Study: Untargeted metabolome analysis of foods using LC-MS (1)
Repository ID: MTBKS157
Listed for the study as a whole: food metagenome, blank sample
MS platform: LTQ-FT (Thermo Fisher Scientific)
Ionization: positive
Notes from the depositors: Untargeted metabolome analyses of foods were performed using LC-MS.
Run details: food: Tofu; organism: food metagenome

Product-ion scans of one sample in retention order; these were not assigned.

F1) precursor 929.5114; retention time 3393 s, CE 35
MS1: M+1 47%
<pre>
> 405.4791, 311
> 423.4814, 596
> 441.4308, 999
> 537.0602, 192
> 581.3686, 676
> 599.4659, 395
> 619.0171, 282
> 704.5214, 222
> 893.1011, 599
> 893.7650, 250
</pre>

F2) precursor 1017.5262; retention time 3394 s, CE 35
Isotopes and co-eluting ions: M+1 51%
<pre>
> 445.1088, 999
> 652.4214, 390
> 999.2964, 248
</pre>

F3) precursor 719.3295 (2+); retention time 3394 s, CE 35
<pre>
> 422.0530, 394
> 464.6507, 195
> 482.2127, 214
> 558.4156, 999
> 574.0298, 418
> 622.1270, 507
> 630.8406, 555
> 659.0264, 412
> 712.5252, 201
> 757.1660, 340
> 903.2344, 276
> 962.4527, 790
> 972.2744, 660
> 1428.8755, 242
</pre>

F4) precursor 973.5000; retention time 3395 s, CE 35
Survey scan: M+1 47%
<pre>
> 319.9745, 268
> 371.2156, 312
> 454.9286, 517
> 595.4444, 999
> 631.4317, 315
> 725.5957, 967
> 739.7909, 310
</pre>

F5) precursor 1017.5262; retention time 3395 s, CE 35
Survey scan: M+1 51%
<pre>
> 825.5781, 718
> 934.3467, 342
> 958.3152, 548
> 986.0159, 180
> 1003.9448, 999
</pre>

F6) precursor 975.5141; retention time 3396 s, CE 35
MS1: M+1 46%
<pre>
> 397.2065, 145
> 420.6557, 121
> 457.2825, 698
> 471.3033, 147
> 597.6293, 151
> 612.4695, 147
> 614.2213, 371
> 615.2933, 999
> 632.8644, 414
> 636.8746, 144
> 665.4108, 207
> 762.5416, 126
> 812.1782, 145
> 914.5673, 539
</pre>

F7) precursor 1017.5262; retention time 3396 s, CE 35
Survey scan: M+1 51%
<pre>
> 707.9153, 231
> 828.8309, 220
> 888.3997, 999
> 896.6206, 127
</pre>

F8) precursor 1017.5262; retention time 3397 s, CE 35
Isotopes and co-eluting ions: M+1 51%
<pre>
> 814.0227, 663
> 897.3265, 449
> 926.7410, 237
> 927.4442, 394
> 943.4608, 313
> 946.0844, 982
> 1000.3906, 999
</pre>

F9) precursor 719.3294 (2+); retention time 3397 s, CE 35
<pre>
> 286.5567, 583
> 480.2733, 380
> 558.2132, 667
> 635.8452, 427
> 657.2103, 712
> 675.0389, 742
> 688.5925, 354
> 707.4764, 662
> 873.7220, 395
> 884.9775, 999
> 917.5179, 657
> 961.4050, 466
> 1013.3110, 442
> 1017.3970, 403
</pre>

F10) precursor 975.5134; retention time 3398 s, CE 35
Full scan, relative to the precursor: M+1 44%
<pre>
> 438.1465, 280
> 439.3173, 208
> 456.5585, 558
> 596.2104, 408
> 597.2502, 263
> 613.2493, 322
> 614.2577, 210
> 615.4767, 999
> 631.4408, 247
> 633.1851, 300
> 812.1833, 502
> 814.2509, 281
> 908.7361, 226
> 938.1230, 246
</pre>

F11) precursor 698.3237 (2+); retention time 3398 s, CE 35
<pre>
> 241.7882, 101
> 398.7363, 133
> 449.3156, 999
> 450.1833, 868
> 559.0562, 87
> 569.4384, 106
> 573.6264, 107
> 612.0695, 209
> 665.7663, 98
> 679.5674, 108
> 865.1850, 120
> 921.6755, 92
> 947.6205, 220
> 1070.3848, 89
</pre>

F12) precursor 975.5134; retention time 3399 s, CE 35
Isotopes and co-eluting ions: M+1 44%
<pre>
> 439.0461, 206
> 456.8382, 291
> 457.5040, 172
> 458.2733, 92
> 597.2185, 171
> 598.1208, 127
> 615.3530, 999
> 631.3047, 127
> 632.9042, 221
> 633.6634, 109
> 651.0410, 146
> 862.5828, 314
> 867.4665, 180
> 882.5628, 211
</pre>

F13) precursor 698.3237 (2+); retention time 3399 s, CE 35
<pre>
> 449.2908, 841
> 450.2327, 999
> 451.2929, 360
> 535.6107, 242
> 607.5681, 168
> 611.1259, 163
> 611.8647, 330
> 613.0938, 253
> 653.9055, 285
> 671.3935, 149
> 916.6987, 218
> 965.3615, 577
> 975.0568, 234
> 1131.4700, 283
</pre>

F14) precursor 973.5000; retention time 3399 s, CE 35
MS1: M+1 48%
<pre>
> 309.1016, 92
> 339.3024, 80
> 437.2549, 999
> 453.2854, 152
> 455.2859, 642
> 581.1076, 86
> 595.3879, 266
> 613.3804, 939
> 630.8746, 300
> 657.2474, 179
> 774.5543, 98
> 793.3021, 94
> 797.8384, 138
> 827.4141, 134
</pre>

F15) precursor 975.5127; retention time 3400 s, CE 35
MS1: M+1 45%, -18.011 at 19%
<pre>
> 420.6903, 224
> 437.2955, 237
> 438.3044, 567
> 455.0985, 284
> 595.4543, 217
> 596.2771, 481
> 613.3955, 324
> 614.4194, 999
> 615.3781, 666
> 632.0038, 270
> 651.1361, 246
> 811.3171, 211
> 812.3441, 333
> 935.1617, 229
</pre>

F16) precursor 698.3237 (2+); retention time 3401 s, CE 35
<pre>
> 357.4384, 126
> 449.4639, 999
> 450.3457, 651
> 473.1055, 190
> 557.4377, 146
> 566.4676, 129
> 610.6823, 234
> 612.3570, 255
> 615.5031, 398
> 644.3892, 129
> 680.4295, 419
> 928.9184, 99
> 1071.5159, 138
> 1352.6775, 217
</pre>

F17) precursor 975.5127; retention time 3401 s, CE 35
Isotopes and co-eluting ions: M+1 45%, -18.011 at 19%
<pre>
> 410.3363, 832
> 440.1185, 411
> 458.5206, 422
> 487.3091, 249
> 598.7028, 964
> 614.2191, 355
> 615.1966, 526
> 616.3788, 334
> 633.7342, 999
> 650.8779, 311
> 651.9061, 245
> 813.1028, 534
> 814.2167, 542
> 850.6617, 200
</pre>

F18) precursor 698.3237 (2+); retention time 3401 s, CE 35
<pre>
> 449.2479, 999
> 450.2293, 794
> 451.2254, 318
> 504.1818, 130
> 514.2960, 277
> 589.2714, 158
> 654.4911, 144
> 668.6982, 310
> 677.2886, 153
> 680.1783, 178
> 760.2346, 377
> 813.1925, 121
> 926.1065, 135
> 975.3123, 136
</pre>

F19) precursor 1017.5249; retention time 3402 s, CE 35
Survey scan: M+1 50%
<pre>
> 377.0615, 190
> 498.2878, 378
> 816.8365, 999
> 992.5930, 946
</pre>

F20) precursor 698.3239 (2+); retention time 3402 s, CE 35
<pre>
> 287.5739, 273
> 450.4433, 999
> 456.4281, 272
> 535.5391, 391
> 562.5137, 472
> 566.9753, 307
> 612.3630, 346
> 615.1935, 421
> 644.9877, 176
> 654.2703, 231
> 680.3266, 642
> 711.4147, 446
> 747.0395, 321
> 894.1800, 334
</pre>

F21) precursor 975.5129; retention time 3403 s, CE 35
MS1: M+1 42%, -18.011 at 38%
<pre>
> 302.2701, 347
> 397.3170, 263
> 439.1915, 338
> 455.1155, 329
> 457.3360, 363
> 562.9911, 252
> 615.1011, 263
> 728.5355, 283
> 751.0171, 260
> 814.3143, 415
> 845.3491, 329
> 917.0220, 268
> 917.6895, 215
> 962.2990, 999
</pre>

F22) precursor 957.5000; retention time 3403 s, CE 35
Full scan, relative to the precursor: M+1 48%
<pre>
> 559.3625, 961
> 613.6633, 228
> 623.1849, 431
> 651.3100, 552
> 706.0457, 999
> 811.1247, 492
> 842.7326, 674
> 844.2156, 351
> 867.0598, 662
> 881.8895, 391
</pre>

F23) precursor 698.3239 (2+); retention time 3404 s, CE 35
<pre>
> 254.9376, 149
> 449.0790, 693
> 450.1859, 999
> 451.2323, 299
> 453.1217, 245
> 567.3751, 199
> 604.3758, 355
> 607.4033, 161
> 658.8156, 339
> 731.8627, 506
> 733.1063, 372
> 770.7586, 235
> 999.1474, 155
> 1271.1102, 166
</pre>

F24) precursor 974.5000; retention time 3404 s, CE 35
<pre>
> 409.4159, 254
> 437.4427, 270
> 456.3712, 174
> 482.8689, 267
> 501.3693, 665
> 578.4838, 235
> 595.3417, 243
> 596.6466, 233
> 614.3570, 777
> 630.9212, 417
> 632.3718, 461
> 708.4677, 289
> 729.5774, 999
> 811.7455, 495
</pre>

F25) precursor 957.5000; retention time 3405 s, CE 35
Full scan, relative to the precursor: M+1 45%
<pre>
> 457.4330, 85
> 472.5557, 999
> 516.0133, 121
> 599.2694, 591
> 613.2094, 964
> 631.2953, 400
> 631.9229, 753
> 784.5936, 190
> 795.7144, 567
> 811.2564, 510
> 813.6168, 953
> 828.6785, 491
> 897.3859, 131
</pre>

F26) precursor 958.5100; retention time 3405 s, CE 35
<pre>
> 326.7491, 940
> 424.1385, 974
> 473.4504, 999
> 474.7456, 529
> 481.3439, 879
> 614.2269, 760
> 751.0323, 999
> 812.1330, 382
> 818.4096, 560
> 854.2586, 215
> 912.1259, 637
</pre>

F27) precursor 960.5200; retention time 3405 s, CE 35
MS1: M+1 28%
<pre>
> 503.3353, 201
> 504.4695, 205
> 528.9674, 325
> 613.5571, 244
> 632.4356, 252
> 634.3585, 90
> 716.3851, 324
> 798.4820, 276
> 813.9455, 225
> 818.8346, 999
> 825.9916, 179
> 944.8570, 659
</pre>

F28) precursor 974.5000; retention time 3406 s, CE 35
<pre>
> 419.2012, 133
> 420.4664, 148
> 437.4938, 236
> 455.2844, 536
> 613.9842, 78
> 630.3932, 127
> 632.3408, 138
> 812.4053, 65
> 829.5236, 267
> 912.0616, 205
> 927.9131, 705
> 960.1473, 999
</pre>

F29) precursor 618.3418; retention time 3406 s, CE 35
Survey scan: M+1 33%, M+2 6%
<pre>
> 193.0679, 87
> 322.1335, 109
> 489.3114, 999
> 600.3100, 40
</pre>

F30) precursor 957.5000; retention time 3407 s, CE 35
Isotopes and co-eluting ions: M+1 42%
<pre>
> 454.3339, 137
> 455.3054, 170
> 473.3411, 580
> 596.5313, 178
> 612.2299, 483
> 612.9831, 167
> 613.6384, 307
> 630.7024, 670
> 631.3744, 999
> 648.8839, 622
> 649.5592, 148
> 684.4883, 195
> 811.3162, 243
> 839.4529, 157
</pre>
